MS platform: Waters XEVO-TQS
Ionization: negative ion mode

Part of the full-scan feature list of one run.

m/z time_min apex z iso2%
261.840 2.96 2.8e6 - -
174.453 2.96 2.7e6 - -
260.111 2.96 2.7e6 - -
261.456 2.96 2.6e6 - -
169.075 2.96 2.5e6 - -
451.518 2.96 2.0e6 - -
179.639 2.96 2.0e6 - -
179.318 3.01 9.1e6 - -
172.724 3.01 4.0e6 - -
168.627 3.01 3.6e6 - -
146.923 3.01 3.1e6 - -
174.901 3.01 3.0e6 - -
174.965 3.01 2.9e6 - -
263.697 3.01 2.9e6 - -
174.645 3.01 2.7e6 - -
123.747 3.01 2.6e6 - -
123.491 3.01 2.4e6 - -
261.968 3.01 2.1e6 - -
151.405 3.01 2.0e6 - -
168.371 3.01 1.7e6 - -
126.180 3.01 1.7e6 - -
178.614 3.05 1.1e7 - -
283.094 3.05 5.7e6 - -
141.033 3.05 5.0e6 - -
478.467 3.05 4.9e6 - -
178.486 3.05 4.5e6 - -
150.701 3.05 4.5e6 - -
168.563 3.05 3.5e6 - -
169.139 3.05 3.1e6 - -
125.732 3.05 3.0e6 - -
175.093 3.05 2.9e6 - -
179.959 3.05 2.8e6 - -
123.555 3.05 2.7e6 - -
171.188 3.05 1.3e6 - -
150.765 3.09 5.7e6 - -
140.585 3.09 5.1e6 - -
140.713 3.09 4.6e6 - -
170.804 3.09 3.9e6 - -
170.868 3.09 3.4e6 - -
168.499 3.09 3.3e6 - -
217.411 3.09 3.1e6 - -
168.947 3.09 2.8e6 - -
168.819 3.09 2.7e6 - -
126.116 3.09 2.3e6 - -
141.353 3.09 2.3e6 - -
168.435 3.09 1.9e6 - -
175.157 3.09 1.5e6 - -
178.678 3.14 1.2e7 - -
170.612 3.14 4.4e6 - -
179.447 3.14 4.2e6 - -
170.932 3.14 3.5e6 - -
170.548 3.14 3.2e6 - -
170.355 3.14 3.2e6 - -
147.244 3.14 3.1e6 - -
178.422 3.14 2.9e6 - -
170.419 3.14 2.7e6 - -
124.131 3.14 2.5e6 - -
125.988 3.14 2.2e6 - -
116.512 3.14 1.8e6 - -
135.975 3.14 1.6e6 - -
171.508 3.14 1.4e6 - -
498.375 3.14 1.3e6 - -
179.126 3.18 1.2e7 - -
170.676 3.18 4.9e6 - -
123.875 3.18 3.5e6 - -
282.646 3.18 3.3e6 - -
174.709 3.18 3.0e6 - -
171.124 3.18 2.6e6 - -
170.291 3.18 2.5e6 - -
146.987 3.18 2.4e6 - -
150.445 3.18 2.3e6 - -
499.079 3.18 2.0e6 - -
264.913 3.18 1.9e6 - -
200.829 3.18 1.9e6 - -
151.149 3.23 5.5e6 - -
124.067 3.23 3.8e6 - -
169.011 3.23 3.3e6 - -
125.924 3.23 3.1e6 - -
123.427 3.23 2.3e6 - -
256.398 3.23 2.1e6 - -
179.703 3.23 2.0e6 - -
231.879 3.23 1.8e6 - -
200.701 3.23 1.7e6 - -
157.103 3.23 1.6e6 - -
172.212 3.23 1.5e6 - -
59.979 3.23 1.4e6 - -
232.775 3.23 1.4e6 - -
252.941 3.23 1.3e6 - -
146.475 3.23 1.2e6 - -
150.509 3.27 3.2e6 - -
146.539 3.27 2.9e6 - -
498.887 3.27 2.9e6 - -
146.731 3.27 2.8e6 - -
172.148 3.27 2.5e6 - -
180.087 3.27 2.2e6 - -
233.096 3.27 2.1e6 - -
124.195 3.27 1.9e6 - -
232.903 3.27 1.8e6 - -
88.982 3.27 1.8e6 - -
282.582 3.27 1.7e6 - -
89.110 3.27 1.6e6 - -
232.519 3.27 1.3e6 - -
61.707 3.31 6.5e6 - -
146.859 3.31 2.7e6 - -
180.151 3.31 2.0e6 - -
88.662 3.31 1.7e6 - -
132.774 3.31 1.3e6 - -
200.637 3.31 1.3e6 - -
498.247 3.31 1.3e6 - -
171.892 3.31 1.2e6 - -
201.342 3.31 1.2e6 - -
217.283 3.36 9.1e6 - -
151.341 3.36 3.2e6 - -
180.343 3.36 2.0e6 - -
217.539 3.36 1.6e6 - -
171.380 3.36 1.6e6 - -
299.226 3.36 1.6e6 - -
284.054 3.36 1.5e6 - -
216.578 3.40 8.8e6 - -
216.450 3.40 5.6e6 - -
140.649 3.40 5.1e6 - -
150.893 3.40 5.0e6 - -
151.085 3.40 4.6e6 - -
147.115 3.40 4.1e6 - -
146.795 3.40 3.6e6 - -
140.521 3.40 3.4e6 - -
146.667 3.40 3.2e6 - -
147.051 3.40 3.1e6 - -
240.778 3.40 1.5e6 - -
132.838 3.40 1.4e6 - -
217.155 3.44 1.2e7 - -
216.707 3.44 1.2e7 - -
217.219 3.44 1.1e7 - -
216.642 3.44 1.1e7 - -
216.514 3.44 8.0e6 - -
217.347 3.44 4.9e6 - -
216.386 3.44 3.3e6 - -
136.872 3.44 2.6e6 - -
140.457 3.44 2.5e6 - -
451.646 3.44 2.0e6 - -
232.583 3.44 2.0e6 - -
135.847 3.44 1.5e6 - -
156.911 3.44 1.3e6 - -
136.680 3.44 1.2e6 - -
232.711 3.44 1.0e6 - -
141.161 3.49 5.1e6 - -
201.150 3.49 2.6e6 - -
498.567 3.49 2.4e6 - -
95.064 3.49 2.0e6 - -
137.128 3.49 2.0e6 - -
171.828 3.49 2.0e6 - -
136.040 3.49 1.8e6 - -
127.973 3.53 7.0e6 - -
127.845 3.53 5.8e6 - -
199.165 3.53 4.5e6 - -
198.781 3.53 4.3e6 - -
198.717 3.53 4.0e6 - -
198.973 3.53 3.9e6 - -
198.589 3.53 3.5e6 - -
217.923 3.53 3.0e6 - -
127.588 3.53 2.9e6 - -
199.357 3.53 2.2e6 - -
199.101 3.53 2.1e6 - -
179.703 3.53 2.1e6 - -
253.133 3.53 1.5e6 - -
136.616 3.53 1.2e6 - -
120.482 3.58 1.0e7 - -
165.874 3.58 7.7e6 - -
166.130 3.58 7.3e6 - -
166.066 3.58 6.8e6 - -
165.490 3.58 6.6e6 - -
114.976 3.58 5.8e6 - -
117.025 3.58 3.9e6 - -
116.769 3.58 2.9e6 - -
135.015 3.58 2.1e6 - -
478.979 3.58 1.9e6 - -
281.109 3.58 1.0e6 - -
165.426 3.62 1.2e7 - -
165.938 3.62 7.7e6 - -
166.002 3.62 6.8e6 - -
282.966 3.62 6.7e6 - -
165.554 3.62 5.1e6 - -
166.322 3.62 4.4e6 - -
478.531 3.62 3.6e6 - -
478.659 3.62 3.2e6 - -
451.454 3.62 3.2e6 - -
121.826 3.62 2.7e6 - -
478.851 3.62 2.5e6 - -
264.849 3.62 2.0e6 - -
264.785 3.62 2.0e6 - -
284.246 3.62 2.0e6 - -
126.180 3.62 1.9e6 - -
95.128 3.62 1.9e6 - -
498.695 3.62 1.9e6 - -
179.639 3.62 1.8e6 - -
253.005 3.62 1.8e6 - -
214.914 3.62 1.7e6 - -
136.552 3.62 1.7e6 - -
264.593 3.62 1.3e6 - -
576.532 3.62 1.2e6 - -
76.817 3.62 9.8e5 - -
449.981 3.66 7.6e6 - -
254.862 3.66 7.5e6 - -
254.926 3.66 7.0e6 - -
478.147 3.66 6.8e6 - -
283.286 3.66 6.8e6 - -
254.798 3.66 6.6e6 - -
450.494 3.66 6.3e6 - -
478.211 3.66 5.5e6 - -
478.275 3.66 5.0e6 - -
477.891 3.66 4.9e6 - -
477.827 3.66 4.7e6 - -
116.704 3.66 4.0e6 - -
479.043 3.66 3.2e6 - -
283.606 3.66 2.7e6 - -
135.079 3.66 2.2e6 - -
265.041 3.66 1.9e6 - -
266.769 3.66 1.6e6 - -
118.753 3.66 1.6e6 - -
265.297 3.66 1.5e6 - -
265.233 3.66 1.5e6 - -
422.200 3.66 1.4e6 - -
255.118 3.71 8.0e6 - -
450.237 3.71 7.5e6 - -
450.045 3.71 6.4e6 - -
450.430 3.71 6.2e6 - -
478.083 3.71 6.1e6 - -
477.955 3.71 6.1e6 - -
450.109 3.71 5.9e6 - -
478.339 3.71 5.4e6 - -
478.403 3.71 4.7e6 - -
478.019 3.71 4.7e6 - -
450.622 3.71 4.6e6 - -
114.592 3.71 4.6e6 - -
449.725 3.71 4.6e6 - -
283.478 3.71 3.8e6 - -
116.640 3.71 3.6e6 - -
449.661 3.71 3.5e6 - -
478.723 3.71 3.3e6 - -
498.759 3.71 2.3e6 - -
94.872 3.71 2.2e6 - -
94.680 3.71 2.1e6 - -
118.945 3.71 2.1e6 - -
94.744 3.71 2.1e6 - -
478.915 3.71 2.0e6 - -
94.808 3.71 1.8e6 - -
255.886 3.71 1.7e6 - -
94.616 3.71 1.7e6 - -
632.156 3.71 1.7e6 - -
479.299 3.71 1.7e6 - -
499.015 3.71 1.6e6 - -
284.118 3.71 1.6e6 - -
135.719 3.71 1.3e6 - -
451.710 3.71 1.2e6 - -
325.089 3.71 1.1e6 - -
61.963 3.75 7.0e6 - -
61.899 3.75 6.7e6 - -
114.784 3.75 6.1e6 - -
449.789 3.75 5.6e6 - -
115.040 3.75 5.5e6 - -
117.089 3.75 4.4e6 - -
450.686 3.75 3.9e6 - -
450.878 3.75 3.4e6 - -
116.897 3.75 3.3e6 - -
451.262 3.75 3.0e6 - -
116.833 3.75 2.9e6 - -
116.576 3.75 2.4e6 - -
117.217 3.75 2.1e6 - -
118.881 3.75 2.1e6 - -
479.427 3.75 2.0e6 - -
119.009 3.75 1.9e6 - -
479.555 3.75 1.8e6 - -
498.503 3.75 1.7e6 - -
136.168 3.75 1.7e6 - -
449.597 3.75 1.6e6 - -
119.201 3.75 1.6e6 - -
283.990 3.75 1.5e6 - -
135.591 3.75 1.2e6 - -
311.326 3.75 8.2e5 - -
254.990 3.80 8.5e6 - -
255.054 3.80 7.9e6 - -
62.155 3.80 5.7e6 - -
115.168 3.80 4.9e6 - -
450.558 3.80 4.6e6 - -
114.528 3.80 3.3e6 - -
477.699 3.80 2.9e6 - -
451.390 3.80 2.5e6 - -
95.000 3.80 2.3e6 - -
479.491 3.80 2.0e6 - -
118.817 3.80 1.9e6 - -
265.169 3.80 1.8e6 - -
241.930 3.80 1.8e6 - -
256.526 3.80 1.6e6 - -
253.261 3.80 1.6e6 - -
95.256 3.80 1.1e6 - -
62.027 3.84 7.0e6 - -
450.173 3.84 6.2e6 - -
254.734 3.84 6.2e6 - -
62.219 3.84 4.5e6 - -
478.595 3.84 3.6e6 - -
179.511 3.84 2.4e6 - -
116.448 3.84 2.1e6 - -
253.197 3.84 2.1e6 - -
479.171 3.84 2.1e6 - -
255.822 3.84 1.7e6 - -
60.171 3.84 1.6e6 - -
117.281 3.84 1.6e6 - -
135.783 3.84 1.6e6 - -
398.899 3.84 1.5e6 - -
498.823 3.84 1.2e6 - -
94.552 3.84 1.1e6 - -
632.540 3.84 8.5e5 - -
61.643 3.88 7.0e6 - -
449.917 3.88 6.5e6 - -
61.707 3.88 6.4e6 - -
449.853 3.88 6.0e6 - -
61.579 3.88 5.4e6 - -
61.451 3.88 2.8e6 - -
477.635 3.88 2.2e6 - -
266.897 3.88 1.9e6 - -
116.384 3.88 1.8e6 - -
95.192 3.88 1.7e6 - -
498.439 3.88 1.7e6 - -
172.788 3.88 1.6e6 - -
399.027 3.88 1.6e6 - -
498.951 3.88 1.5e6 - -
172.852 3.88 1.1e6 - -
398.963 3.88 1.1e6 - -
268.754 3.88 9.5e5 - -
479.363 3.93 2.9e6 - -
117.153 3.93 2.8e6 - -
283.926 3.93 2.0e6 - -
146.539 3.93 1.9e6 - -
255.694 3.93 1.8e6 - -
173.044 3.93 1.8e6 - -
119.265 3.93 1.7e6 - -
255.502 3.97 5.3e6 - -
146.923 3.97 2.3e6 - -
284.438 3.97 1.5e6 - -
498.887 3.97 1.5e6 - -
451.646 3.97 1.2e6 - -
137.064 4.02 1.5e6 - -
214.658 4.02 1.4e6 - -
136.744 4.02 1.3e6 - -
576.468 4.02 1.2e6 - -
324.961 4.02 1.2e6 - -
59.914 4.02 8.8e5 - -
180.023 4.06 2.4e6 - -
179.575 4.06 1.8e6 - -
60.043 4.06 1.3e6 - -
61.771 4.10 6.0e6 - -
147.051 4.10 3.4e6 - -
146.795 4.10 3.1e6 - -
498.759 4.10 1.4e6 - -
252.941 4.10 1.1e6 - -
256.462 4.10 1.0e6 - -
266.961 4.10 8.1e5 - -
147.179 4.15 2.9e6 - -
141.417 4.15 2.4e6 - -
283.862 4.15 2.1e6 - -
135.655 4.15 1.2e6 - -
59.979 4.15 1.0e6 - -
125.796 4.19 2.8e6 - -
179.767 4.19 1.7e6 - -
284.374 4.19 1.5e6 - -
174.901 4.19 1.3e6 - -
123.427 4.19 1.3e6 - -
203.774 4.19 1.2e6 - -
140.585 4.24 6.7e6 - -
146.731 4.24 3.2e6 - -
201.214 4.24 2.0e6 - -
478.979 4.24 1.8e6 - -
92.888 4.24 1.1e6 - -
216.514 4.28 1.0e7 - -
140.777 4.28 8.5e6 - -
180.727 4.28 4.0e6 - -
181.047 4.28 3.8e6 - -
180.855 4.28 3.0e6 - -
180.791 4.28 2.3e6 - -
233.160 4.28 1.9e6 - -
200.765 4.28 1.7e6 - -
220.740 4.28 1.6e6 - -
398.771 4.28 1.5e6 - -
212.801 4.28 1.3e6 - -
118.625 4.28 1.2e6 - -
498.631 4.28 1.2e6 - -
141.097 4.32 1.0e7 - -
450.237 4.32 1.0e7 - -
451.198 4.32 8.8e6 - -
141.289 4.32 5.6e6 - -
158.768 4.32 4.2e6 - -
158.703 4.32 4.1e6 - -
451.454 4.32 3.6e6 - -
159.152 4.32 3.6e6 - -
180.983 4.32 3.3e6 - -
451.326 4.32 3.1e6 - -
180.919 4.32 2.9e6 - -
158.832 4.32 2.8e6 - -
200.958 4.32 2.3e6 - -
451.518 4.32 2.1e6 - -
